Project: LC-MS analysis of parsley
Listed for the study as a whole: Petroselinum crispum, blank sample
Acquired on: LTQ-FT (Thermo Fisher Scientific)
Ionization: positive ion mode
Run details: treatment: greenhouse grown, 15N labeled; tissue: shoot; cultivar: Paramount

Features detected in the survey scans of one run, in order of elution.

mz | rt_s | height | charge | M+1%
519.292 | 3031 | 1.6e4 | - | -
459.223 | 3035 | 1.1e5 | - | -
614.061 | 3035 | 2.7e4 | - | -
548.364 | 3040 | 1.0e5 | - | -
559.146 | 3040 | 6.9e4 | 1 | 29
594.182 | 3040 | 5.7e4 | - | -
665.375 | 3040 | 3.9e4 | - | -
395.096 | 3040 | 3.8e4 | - | -
730.340 | 3040 | 1.4e4 | - | -
572.255 | 3044 | 1.3e5 | - | -
700.409 | 3044 | 2.2e4 | - | -
295.102 | 3044 | 2.1e4 | - | -
639.263 | 3044 | 2.0e4 | - | -
828.498 | 3048 | 1.9e5 | - | -
423.266 | 3048 | 1.8e5 | 2 | 51
711.192 | 3048 | 1.7e5 | 1 | 38
405.748 | 3048 | 1.2e5 | - | -
476.176 | 3048 | 8.4e4 | - | -
474.160 | 3048 | 4.6e4 | - | -
555.230 | 3048 | 3.3e4 | - | -
462.233 | 3053 | 1.6e5 | 1 | 19
464.249 | 3053 | 6.1e4 | - | -
504.336 | 3053 | 2.1e4 | - | -
698.397 | 3053 | 1.9e4 | - | -
442.264 | 3057 | 9.2e4 | 1 | 25
402.175 | 3057 | 5.2e4 | - | -
525.197 | 3062 | 1.1e5 | - | -
587.081 | 3062 | 2.3e4 | - | -
858.432 | 3062 | 2.0e4 | - | -
549.014 | 3062 | 1.5e4 | - | -
483.135 | 3066 | 1.1e5 | - | -
696.214 | 3066 | 1.1e5 | - | -
1199.269 | 3066 | 8.9e4 | - | -
454.265 | 3066 | 5.9e4 | - | -
697.368 | 3066 | 1.4e4 | - | -
445.280 | 3071 | 9.9e4 | - | -
872.521 | 3071 | 7.4e4 | 1 | 46
697.273 | 3071 | 5.3e4 | - | -
819.210 | 3076 | 1.5e5 | 1 | 42
592.391 | 3076 | 1.5e5 | 1 | 32
693.168 | 3076 | 7.0e4 | - | -
596.255 | 3080 | 9.7e4 | 1 | 34
471.204 | 3080 | 6.2e4 | - | -
995.301 | 3080 | 4.0e4 | - | -
875.312 | 3080 | 3.2e4 | - | -
1200.268 | 3085 | 4.8e4 | 1 | 43
769.383 | 3085 | 2.8e4 | - | -
683.183 | 3085 | 1.8e4 | - | -
183.101 | 3085 | 1.6e4 | - | -
549.374 | 3085 | 1.3e4 | - | -
779.202 | 3089 | 1.7e5 | 1 | 32
593.208 | 3089 | 1.5e5 | - | -
467.293 | 3089 | 6.7e4 | - | -
557.186 | 3089 | 3.6e4 | - | -
786.410 | 3089 | 2.4e4 | 1 | 49
841.404 | 3089 | 1.9e4 | - | -
771.174 | 3094 | 3.3e4 | - | -
419.190 | 3094 | 1.6e4 | - | -
857.214 | 3099 | 1.9e5 | 1 | 44
443.155 | 3099 | 1.3e5 | - | -
425.144 | 3099 | 1.3e5 | - | -
481.110 | 3099 | 6.3e4 | - | -
436.218 | 3099 | 5.4e4 | - | -
486.291 | 3099 | 5.1e4 | - | -
589.270 | 3099 | 5.1e4 | - | -
407.134 | 3099 | 3.6e4 | - | -
538.358 | 3099 | 1.7e4 | - | -
559.147 | 3099 | 1.6e4 | - | -
636.417 | 3104 | 1.5e5 | 1 | 33
618.240 | 3104 | 3.7e4 | - | -
624.358 | 3104 | 1.9e4 | - | -
654.176 | 3104 | 1.7e4 | - | -
476.177 | 3109 | 5.9e4 | - | -
699.279 | 3109 | 3.7e4 | - | -
723.178 | 3109 | 2.7e4 | - | -
842.481 | 3112 | 5.5e4 | - | -
699.286 | 3112 | 4.9e4 | - | -
697.267 | 3112 | 4.5e4 | 1 | 44
767.206 | 3112 | 2.6e4 | - | -
654.164 | 3112 | 1.4e4 | - | -
430.255 | 3116 | 3.5e4 | - | -
637.242 | 3116 | 2.5e4 | 1 | 42
715.274 | 3116 | 2.3e4 | - | -
737.153 | 3116 | 2.2e4 | - | -
631.202 | 3121 | 1.5e5 | 1 | 30
512.271 | 3121 | 6.5e4 | - | -
666.240 | 3121 | 5.4e4 | - | -
487.194 | 3121 | 4.1e4 | - | -
317.196 | 3121 | 1.7e4 | - | -
471.219 | 3121 | 1.3e4 | - | -
914.498 | 3125 | 1.4e5 | 1 | 35
295.102 | 3125 | 5.7e4 | - | -
504.279 | 3125 | 2.4e4 | - | -
487.327 | 3125 | 1.5e4 | - | -
596.255 | 3130 | 6.5e4 | 1 | 25
425.092 | 3130 | 3.2e4 | - | -
1045.247 | 3135 | 4.9e4 | - | -
473.144 | 3135 | 3.8e4 | - | -
816.272 | 3135 | 2.6e4 | - | -
480.242 | 3135 | 1.4e4 | - | -
